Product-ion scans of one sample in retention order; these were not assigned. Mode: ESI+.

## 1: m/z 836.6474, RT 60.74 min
++++ (> 50 %):
777.626
+++ (20–50 %):
184.039, 653.696
+ (≤ 5 %):
556.598, 776.186

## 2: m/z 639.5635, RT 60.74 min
++++ (> 50 %):
283.259, 284.263, 307.295, 311.290, 312.294
+++ (20–50 %):
93.069, 95.084, 97.064, 107.084, 109.100, 121.100, 135.115
++ (5–20 %):
97.100, 119.084

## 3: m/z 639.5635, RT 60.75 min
++++ (> 50 %):
307.352, 311.318
+++ (20–50 %):
283.233, 284.285, 621.669
++ (5–20 %):
289.355, 291.334, 305.316, 309.322, 313.325, 383.333, 565.778
+ (≤ 5 %):
331.217, 537.647

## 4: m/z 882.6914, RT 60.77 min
++++ (> 50 %):
478.346, 492.413, 504.471, 577.696, 823.657
+++ (20–50 %):
306.070, 464.399, 615.747, 795.597, 822.751, 864.586
++ (5–20 %):
507.460, 784.625, 786.710

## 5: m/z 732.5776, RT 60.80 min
++++ (> 50 %):
184.005
+++ (20–50 %):
365.435, 608.543
++ (5–20 %):
366.217, 368.284, 574.788, 577.630, 635.706, 675.231, 713.570, 726.372

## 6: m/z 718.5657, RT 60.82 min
++++ (> 50 %):
184.059
+++ (20–50 %):
296.033, 659.494, 675.482
++ (5–20 %):
265.188, 297.220, 453.533

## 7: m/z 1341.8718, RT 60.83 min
++++ (> 50 %):
1323.638
+++ (20–50 %):
908.693, 1055.600, 1308.362, 1324.469
++ (5–20 %):
607.376, 633.413, 761.756, 782.426, 1061.109, 1198.051, 1281.822, 1298.092, 1302.938

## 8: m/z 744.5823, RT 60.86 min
++++ (> 50 %):
184.021, 684.649
+++ (20–50 %):
683.494, 685.566
++ (5–20 %):
504.451, 603.684
+ (≤ 5 %):
445.351, 478.502, 481.470, 505.423, 688.968, 726.045, 735.187

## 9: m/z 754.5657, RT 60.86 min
++++ (> 50 %):
363.285
+++ (20–50 %):
294.312, 392.288
++ (5–20 %):
93.069, 95.084, 107.084, 120.965, 121.100, 129.053, 135.115, 164.006, 205.192, 271.239, 391.316

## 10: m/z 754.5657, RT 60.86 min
++++ (> 50 %):
710.645
++ (5–20 %):
387.347, 590.655, 630.711, 709.625
+ (≤ 5 %):
386.356, 415.363, 460.295, 488.273, 612.838, 711.441, 735.406

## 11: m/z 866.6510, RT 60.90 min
++++ (> 50 %):
184.099
+++ (20–50 %):
779.651, 849.541
++ (5–20 %):
182.146, 542.755, 659.770, 668.791, 681.766, 722.819, 743.484, 806.707, 807.591, 823.830, 848.526

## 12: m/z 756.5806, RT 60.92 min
++++ (> 50 %):
367.316
++ (5–20 %):
184.071, 339.285, 390.272, 615.563
+ (≤ 5 %):
292.296, 293.280, 364.289, 418.303, 697.506

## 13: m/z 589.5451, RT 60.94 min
++++ (> 50 %):
95.084, 97.100, 109.100, 121.100, 135.115
+++ (20–50 %):
93.069, 97.064, 107.084, 111.116, 123.115, 149.131, 279.265, 307.296
++ (5–20 %):
265.250

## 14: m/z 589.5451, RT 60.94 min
++++ (> 50 %):
571.621
+++ (20–50 %):
235.125, 265.743, 274.228, 307.338, 515.494, 554.242
++ (5–20 %):
251.280, 263.242, 289.351, 293.168, 305.359, 329.350, 543.848

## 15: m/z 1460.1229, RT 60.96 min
++++ (> 50 %):
730.592
+++ (20–50 %):
392.371, 980.954
++ (5–20 %):
339.380, 364.193, 589.738, 952.931
+ (≤ 5 %):
367.179, 712.792, 731.381, 744.518

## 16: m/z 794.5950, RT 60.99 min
++++ (> 50 %):
184.071, 735.520
+++ (20–50 %):
146.980
++ (5–20 %):
307.296, 589.547, 611.529, 794.593

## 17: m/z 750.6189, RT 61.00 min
++++ (> 50 %):
184.076
+++ (20–50 %):
185.059
++ (5–20 %):
603.633, 604.835, 626.601, 627.453
+ (≤ 5 %):
481.380, 566.571, 628.141

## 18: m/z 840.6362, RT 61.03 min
++++ (> 50 %):
184.096
++ (5–20 %):
518.290, 522.366, 784.636, 822.669
+ (≤ 5 %):
492.443, 517.603, 655.637, 719.713, 756.569, 816.807

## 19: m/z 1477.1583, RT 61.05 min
++++ (> 50 %):
706.668, 718.667, 720.689, 746.756, 748.763, 760.731, 786.776
+++ (20–50 %):
607.509, 692.588, 730.825, 732.555, 744.685, 758.731, 772.713

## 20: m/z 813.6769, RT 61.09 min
++++ (> 50 %):
184.023
++ (5–20 %):
489.291, 754.706, 795.824
+ (≤ 5 %):
185.102, 207.991, 521.513, 614.700, 689.687, 715.495, 752.379, 753.540

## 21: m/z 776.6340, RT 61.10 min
++++ (> 50 %):
183.995
+++ (20–50 %):
185.066
++ (5–20 %):
186.000, 652.697, 733.598
+ (≤ 5 %):
483.341

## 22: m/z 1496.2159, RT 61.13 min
++++ (> 50 %):
748.676
++ (5–20 %):
746.660, 747.686, 749.647, 762.703, 931.729
+ (≤ 5 %):
750.651, 761.704, 763.766, 1437.179

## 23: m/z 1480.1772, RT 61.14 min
++++ (> 50 %):
720.577, 734.713, 746.690, 748.660, 760.679
+++ (20–50 %):
732.635, 774.728
++ (5–20 %):
707.678, 733.686, 747.646, 749.760, 762.787, 773.701, 943.820

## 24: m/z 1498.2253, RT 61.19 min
++++ (> 50 %):
748.637, 749.622
+++ (20–50 %):
750.618
++ (5–20 %):
762.676, 763.668, 931.673, 932.673
+ (≤ 5 %):
764.641, 933.657, 1438.260

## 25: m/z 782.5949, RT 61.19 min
++++ (> 50 %):
184.071
+++ (20–50 %):
146.980
++ (5–20 %):
390.303, 391.304, 577.556, 599.473, 641.580, 723.520
+ (≤ 5 %):
95.085, 124.998, 236.233, 358.308, 389.299, 599.550

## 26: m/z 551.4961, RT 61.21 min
++++ (> 50 %):
95.084, 109.100, 551.495
+++ (20–50 %):
97.100, 123.115, 239.234
++ (5–20 %):
111.115, 137.131, 151.146, 221.223, 495.260
+ (≤ 5 %):
125.131, 165.162, 184.071

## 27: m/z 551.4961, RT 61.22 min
++++ (> 50 %):
495.256
+++ (20–50 %):
239.166
++ (5–20 %):
151.138, 309.346, 314.308, 534.365

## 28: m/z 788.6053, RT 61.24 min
++++ (> 50 %):
184.030
+++ (20–50 %):
664.534
++ (5–20 %):
525.167, 532.564, 641.569
+ (≤ 5 %):
729.210

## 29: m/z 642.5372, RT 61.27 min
++++ (> 50 %):
309.335, 310.330
+++ (20–50 %):
127.007, 187.944, 197.216, 213.147, 225.167, 372.251, 454.289, 530.630, 580.716, 582.276, 599.628
++ (5–20 %):
156.139

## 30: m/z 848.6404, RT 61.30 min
++++ (> 50 %):
184.005, 789.685
++ (5–20 %):
788.890
+ (≤ 5 %):
508.517, 641.485, 642.526, 665.761, 787.942, 790.350

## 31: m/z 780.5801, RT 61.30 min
++++ (> 50 %):
389.300
++ (5–20 %):
91.053, 93.069, 95.084, 105.069, 107.084, 119.084, 121.100, 184.071, 294.312, 322.343, 361.269, 392.287, 420.318

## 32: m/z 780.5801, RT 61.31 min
++++ (> 50 %):
392.346, 721.597
+++ (20–50 %):
389.303, 420.359, 492.507, 737.536, 750.802, 762.585
++ (5–20 %):
361.301, 490.353, 493.492, 565.677, 566.591, 661.306

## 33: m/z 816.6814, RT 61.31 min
++++ (> 50 %):
184.071
+++ (20–50 %):
185.074
++ (5–20 %):
124.998, 186.075

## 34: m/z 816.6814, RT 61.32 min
++++ (> 50 %):
183.978
+++ (20–50 %):
184.935, 757.515, 798.804
++ (5–20 %):
186.005, 759.545, 773.650
+ (≤ 5 %):
631.603

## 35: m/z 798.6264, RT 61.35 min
++++ (> 50 %):
184.012
+++ (20–50 %):
739.721
++ (5–20 %):
738.714
+ (≤ 5 %):
593.631, 657.532

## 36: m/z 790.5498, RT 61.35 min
++++ (> 50 %):
184.065, 649.745
+++ (20–50 %):
492.560, 605.534, 731.715
++ (5–20 %):
185.167, 351.889, 497.402, 506.277, 611.032, 667.108
+ (≤ 5 %):
186.073, 463.367

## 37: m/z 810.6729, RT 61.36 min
++++ (> 50 %):
630.718, 751.626
+++ (20–50 %):
629.750, 648.688
++ (5–20 %):
184.068, 618.733, 627.631, 628.554, 632.888, 647.682
+ (≤ 5 %):
617.758, 631.681, 649.397, 806.486

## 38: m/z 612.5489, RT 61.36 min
++++ (> 50 %):
264.265
++ (5–20 %):
95.084, 97.100, 109.100, 123.116, 131.068, 357.062
+ (≤ 5 %):
104.921, 149.078, 239.232, 301.058, 355.063, 356.063, 594.584

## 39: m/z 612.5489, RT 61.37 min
++++ (> 50 %):
264.245, 388.373
+++ (20–50 %):
387.311
++ (5–20 %):
299.367, 313.365, 374.338, 577.569, 594.696, 595.607
+ (≤ 5 %):
239.184, 240.232, 265.218, 300.315, 355.264

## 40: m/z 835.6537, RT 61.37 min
++++ (> 50 %):
652.592
+++ (20–50 %):
776.582
++ (5–20 %):
146.980
+ (≤ 5 %):
184.071, 612.599, 630.610, 835.657

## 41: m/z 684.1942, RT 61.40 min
++++ (> 50 %):
341.014, 355.065, 359.024
+++ (20–50 %):
149.043, 221.081, 225.040, 285.006, 429.083
++ (5–20 %):
223.061, 239.092, 281.047, 299.058, 400.979, 418.989

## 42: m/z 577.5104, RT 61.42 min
++++ (> 50 %):
95.084, 109.100
+++ (20–50 %):
97.100, 121.100, 123.115, 135.115
++ (5–20 %):
93.069, 107.084, 111.115, 137.131, 149.130, 247.239, 265.250, 577.511

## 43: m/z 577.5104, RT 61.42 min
++++ (> 50 %):
135.098, 137.133, 239.205, 503.564, 560.565
+++ (20–50 %):
149.108, 202.201, 266.211, 285.355, 314.252, 322.394
++ (5–20 %):
205.127, 303.229, 454.453

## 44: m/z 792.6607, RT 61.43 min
++++ (> 50 %):
612.648
+++ (20–50 %):
264.262, 630.673
++ (5–20 %):
614.675
+ (≤ 5 %):
600.697, 613.311

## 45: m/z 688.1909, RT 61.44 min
++++ (> 50 %):
343.011, 357.063, 361.022
+++ (20–50 %):
149.043, 221.081, 225.040, 342.013, 344.012, 345.010, 359.057, 360.024, 362.022, 363.019, 431.081

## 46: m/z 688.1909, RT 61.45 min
++++ (> 50 %):
431.121, 432.097, 433.071
+++ (20–50 %):
430.156
++ (5–20 %):
342.048, 343.017, 344.080, 355.103, 356.056, 357.053, 358.151, 359.092, 429.116
+ (≤ 5 %):
344.984

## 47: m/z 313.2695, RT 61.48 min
++++ (> 50 %):
95.084, 109.100, 313.269
+++ (20–50 %):
97.100, 123.115, 257.244
++ (5–20 %):
103.074, 111.115, 117.089, 137.131
+ (≤ 5 %):
91.053, 135.115, 139.110, 239.234

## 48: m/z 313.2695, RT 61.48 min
++++ (> 50 %):
239.265, 257.313
++ (5–20 %):
123.141, 137.106, 139.095, 165.158, 221.280
+ (≤ 5 %):
125.109, 151.179, 153.057, 215.114

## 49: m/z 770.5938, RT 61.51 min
++++ (> 50 %):
711.520
+++ (20–50 %):
146.980, 184.071, 565.548, 770.594
++ (5–20 %):
587.530

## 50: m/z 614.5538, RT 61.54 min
++++ (> 50 %):
264.265
+++ (20–50 %):
250.248, 262.249, 265.268, 266.283
++ (5–20 %):
95.085, 109.100, 123.116, 133.084, 248.229, 332.996, 352.111, 357.060, 596.564

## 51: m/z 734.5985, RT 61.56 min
++++ (> 50 %):
184.074
+++ (20–50 %):
589.738, 610.611, 615.655
++ (5–20 %):
295.243, 467.487, 469.405, 495.306, 496.545, 510.504, 611.669, 624.540, 637.530, 708.339

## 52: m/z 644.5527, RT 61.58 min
++++ (> 50 %):
626.733, 627.640
+++ (20–50 %):
367.327, 459.494, 492.581, 614.475
++ (5–20 %):
161.094, 408.389, 424.469, 475.220, 546.513, 559.610, 603.469, 622.910

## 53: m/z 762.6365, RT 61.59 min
++++ (> 50 %):
322.315, 762.630
++ (5–20 %):
183.992, 294.327, 476.396, 638.592
+ (≤ 5 %):
295.356, 448.408, 719.620

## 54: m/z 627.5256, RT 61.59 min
++++ (> 50 %):
311.233, 627.525
+++ (20–50 %):
269.223, 293.223
++ (5–20 %):
121.100, 159.115, 161.130, 173.130, 199.145, 201.161, 213.161, 227.176, 283.238, 385.269

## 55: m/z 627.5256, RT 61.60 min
++++ (> 50 %):
311.317, 341.318, 385.333, 609.604
+++ (20–50 %):
293.279, 339.302, 535.518
++ (5–20 %):
269.294, 313.259, 367.362, 387.365, 395.352, 469.306, 571.627

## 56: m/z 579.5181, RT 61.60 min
++++ (> 50 %):
95.084, 109.100
+++ (20–50 %):
96.088, 97.100, 121.100, 123.115, 135.115
++ (5–20 %):
93.069, 98.103, 107.084, 110.103, 111.116, 136.118, 149.130

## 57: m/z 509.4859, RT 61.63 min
++++ (> 50 %):
509.486
+++ (20–50 %):
95.084, 109.100, 123.115, 211.202, 269.244
++ (5–20 %):
97.100, 99.116, 111.115, 113.131, 137.131, 193.193, 229.213
+ (≤ 5 %):
127.147

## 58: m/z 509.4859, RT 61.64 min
++++ (> 50 %):
225.245, 281.310
+++ (20–50 %):
127.140, 263.309, 453.128
++ (5–20 %):
99.124, 141.150, 153.049, 155.165, 239.288
+ (≤ 5 %):
297.358

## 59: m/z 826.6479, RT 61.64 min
++++ (> 50 %):
184.022
+++ (20–50 %):
185.000
++ (5–20 %):
186.099, 641.619, 767.592, 817.406
+ (≤ 5 %):
511.502, 521.872, 643.784, 685.706, 783.764, 796.873, 818.266

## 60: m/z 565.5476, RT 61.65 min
++++ (> 50 %):
282.275, 310.306
+++ (20–50 %):
95.084, 97.100, 109.100, 123.115, 239.233, 281.291, 299.302, 309.323, 327.332, 565.551
++ (5–20 %):
257.244, 297.276

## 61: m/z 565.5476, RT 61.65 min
++++ (> 50 %):
169.212, 291.275, 297.274
+++ (20–50 %):
141.176, 155.199, 211.261, 239.301
++ (5–20 %):
123.096, 125.117, 197.207, 257.237, 313.360, 477.019, 509.311

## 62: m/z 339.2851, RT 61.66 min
++++ (> 50 %):
95.084, 97.100, 109.100, 121.100, 135.115, 339.285
+++ (20–50 %):
93.069, 107.084, 149.130
++ (5–20 %):
97.064, 111.079, 111.115, 123.115, 163.146

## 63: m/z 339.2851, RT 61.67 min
++++ (> 50 %):
247.293, 265.233
+++ (20–50 %):
135.135
++ (5–20 %):
95.112, 111.146, 137.119, 149.097, 153.149, 163.069, 191.239, 283.335, 321.401
+ (≤ 5 %):
177.182, 263.328

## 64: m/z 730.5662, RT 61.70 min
++++ (> 50 %):
339.285
+++ (20–50 %):
367.316
++ (5–20 %):
294.312, 392.287
+ (≤ 5 %):
95.084, 97.100, 109.100, 121.100, 135.115, 149.130, 184.071, 247.239, 265.249, 364.257

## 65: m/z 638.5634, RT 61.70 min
++++ (> 50 %):
283.259, 311.289
+++ (20–50 %):
310.307, 371.359, 372.362
++ (5–20 %):
339.286, 353.347, 354.356, 355.337, 620.609
+ (≤ 5 %):
216.988, 220.856, 308.740, 377.939

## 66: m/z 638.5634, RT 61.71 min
++++ (> 50 %):
283.307, 311.365, 620.736
+++ (20–50 %):
339.309, 354.369, 621.745
++ (5–20 %):
372.343, 413.274, 580.477, 603.653
+ (≤ 5 %):
373.371, 387.364, 504.446, 582.441

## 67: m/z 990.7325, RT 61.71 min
++++ (> 50 %):
378.248, 390.069, 648.638, 794.802, 850.059, 897.796, 931.667, 932.652, 934.750, 958.170
+++ (20–50 %):
772.602, 828.870, 971.699, 973.079

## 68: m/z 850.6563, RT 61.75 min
++++ (> 50 %):
184.047
++ (5–20 %):
709.824, 791.699, 807.801
+ (≤ 5 %):
185.135, 186.050, 450.281, 510.532, 534.287, 563.518, 667.730, 713.559, 790.221, 821.257

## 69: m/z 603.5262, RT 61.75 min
++++ (> 50 %):
95.084, 109.100, 603.526
+++ (20–50 %):
97.100, 111.115, 121.100, 123.115, 135.115, 149.130, 265.249
++ (5–20 %):
93.069, 107.084, 247.239, 264.265

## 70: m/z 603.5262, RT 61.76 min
++++ (> 50 %):
265.295
+++ (20–50 %):
321.194, 529.464
++ (5–20 %):
135.080, 237.188, 247.300, 264.234, 266.265, 319.201, 322.235, 339.321, 547.528, 573.741, 585.654

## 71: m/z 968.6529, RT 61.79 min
++++ (> 50 %):
626.755
+++ (20–50 %):
327.186, 492.417, 644.797, 869.669, 950.723
++ (5–20 %):
338.177, 546.732, 700.500, 800.912, 807.596, 850.655, 871.656, 906.145

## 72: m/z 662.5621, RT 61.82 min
++++ (> 50 %):
341.301
++ (5–20 %):
95.084, 98.931, 109.100, 123.115, 164.179, 171.116, 184.069, 203.176, 269.224, 287.233, 476.950, 539.043, 637.480

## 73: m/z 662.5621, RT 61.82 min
++++ (> 50 %):
341.313, 645.646
+++ (20–50 %):
644.731
++ (5–20 %):
265.307, 287.209, 309.365, 361.299, 366.449, 390.258, 605.404, 607.620, 621.544, 627.579
+ (≤ 5 %):
321.263

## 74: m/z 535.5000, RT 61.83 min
++++ (> 50 %):
97.100, 111.116
+++ (20–50 %):
95.084, 109.100
++ (5–20 %):
121.100, 123.115, 125.131, 135.115, 137.131, 211.202, 269.244, 535.503
+ (≤ 5 %):
107.084, 149.130

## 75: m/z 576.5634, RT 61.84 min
++++ (> 50 %):
95.084, 109.100, 264.265
+++ (20–50 %):
97.100, 121.100, 123.115, 135.115
++ (5–20 %):
93.069, 111.115, 137.131, 149.131, 239.233, 265.249, 282.275

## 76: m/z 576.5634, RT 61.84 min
++++ (> 50 %):
264.239, 265.225, 558.614
+++ (20–50 %):
239.215, 247.232
++ (5–20 %):
135.103, 149.109, 151.180, 282.348, 313.322, 321.256, 503.561, 546.707, 559.648

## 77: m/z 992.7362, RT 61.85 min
++++ (> 50 %):
933.589
+++ (20–50 %):
389.119, 934.627
++ (5–20 %):
387.212, 388.038, 390.029, 666.295, 712.611, 731.573, 774.744, 809.673, 876.817, 932.659, 977.311

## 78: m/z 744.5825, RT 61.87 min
++++ (> 50 %):
184.064
+++ (20–50 %):
474.363, 479.949, 504.957, 684.772, 731.186
++ (5–20 %):
184.964, 506.513, 685.603, 689.246, 700.364, 725.493, 726.533, 727.592

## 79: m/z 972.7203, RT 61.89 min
++++ (> 50 %):
264.265
+++ (20–50 %):
252.265
++ (5–20 %):
282.275, 630.610, 632.626, 648.620
+ (≤ 5 %):
121.100, 366.368, 384.378, 618.610

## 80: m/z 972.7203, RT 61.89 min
++++ (> 50 %):
630.685, 648.656
+++ (20–50 %):
810.709
++ (5–20 %):
618.669, 632.677
+ (≤ 5 %):
264.219, 384.359, 792.766

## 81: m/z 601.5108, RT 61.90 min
++++ (> 50 %):
601.511
++ (5–20 %):
271.239, 285.218, 289.249, 313.270, 509.465
+ (≤ 5 %):
95.084, 109.100, 121.100, 123.115, 135.115, 145.099, 187.146, 239.234

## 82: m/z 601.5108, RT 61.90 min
++++ (> 50 %):
271.271, 313.210, 509.501
+++ (20–50 %):
345.226, 491.457, 583.571
++ (5–20 %):
173.077, 189.150, 201.099, 263.313, 267.136, 511.673, 527.633, 584.775

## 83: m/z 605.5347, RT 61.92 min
++++ (> 50 %):
95.084, 605.535
+++ (20–50 %):
97.100, 109.100, 121.100, 135.115, 265.249
++ (5–20 %):
96.088, 111.116, 122.103, 123.115, 136.118, 149.131, 266.253

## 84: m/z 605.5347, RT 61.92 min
++++ (> 50 %):
265.288, 266.218
+++ (20–50 %):
247.188, 267.257, 321.330, 531.501
++ (5–20 %):
135.106, 248.216, 322.218, 323.381, 340.352, 530.539, 549.708, 587.594

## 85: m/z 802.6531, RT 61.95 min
++++ (> 50 %):
183.985
+++ (20–50 %):
185.060, 759.633
++ (5–20 %):
186.053, 661.675
+ (≤ 5 %):
679.731, 760.521, 784.854

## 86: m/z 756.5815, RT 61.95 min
++++ (> 50 %):
365.300, 393.331
+++ (20–50 %):
95.084, 337.269, 367.316
++ (5–20 %):
97.100, 109.100, 121.100, 184.071, 266.281, 294.312, 339.285, 364.257, 392.287

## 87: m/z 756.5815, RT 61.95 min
++++ (> 50 %):
697.600
+++ (20–50 %):
364.306, 365.317, 392.306, 573.569, 614.456, 633.573, 696.559, 712.775, 738.890
++ (5–20 %):
458.130, 588.533, 632.623, 739.816

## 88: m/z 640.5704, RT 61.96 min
++++ (> 50 %):
283.298, 311.322, 312.348, 622.586
+++ (20–50 %):
284.294, 313.262, 556.445, 623.798
++ (5–20 %):
242.197, 358.409, 381.373, 470.400, 554.416, 581.476

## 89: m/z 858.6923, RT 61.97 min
++++ (> 50 %):
184.060, 576.499, 577.689, 799.607, 800.828
+++ (20–50 %):
492.749, 493.547, 518.437, 603.553, 675.533, 735.589, 771.512, 823.857, 842.096

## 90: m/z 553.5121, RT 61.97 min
++++ (> 50 %):
95.084, 97.100
+++ (20–50 %):
93.069, 97.064, 107.084, 109.100, 111.080, 111.115, 121.100, 123.116, 135.115, 219.207, 269.300, 364.970

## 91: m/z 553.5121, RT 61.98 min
++++ (> 50 %):
497.444
+++ (20–50 %):
496.159
++ (5–20 %):
241.184, 257.244, 311.332, 425.439, 535.674, 536.486, 540.729
+ (≤ 5 %):
305.370, 312.312, 413.420, 525.586

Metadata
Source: Homo sapiens
Acquired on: LTQ Orbitrap Velos
Study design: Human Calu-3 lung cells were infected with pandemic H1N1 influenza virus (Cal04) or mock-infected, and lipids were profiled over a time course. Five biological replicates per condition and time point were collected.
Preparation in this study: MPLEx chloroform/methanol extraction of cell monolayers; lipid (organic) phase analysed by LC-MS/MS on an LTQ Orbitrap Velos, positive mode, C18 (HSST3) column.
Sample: extract: MPLEx chloroform/methanol, organic phase (lipids); treatment: pandemic H1N1 influenza virus (Cal04); strain: Calu-3; material: cultured lung cells, lipid extract; method: lipidomics LC-MS/MS, positive mode, C18 column, LTQ Orbitrap Velos; time: 7 h
Dataset: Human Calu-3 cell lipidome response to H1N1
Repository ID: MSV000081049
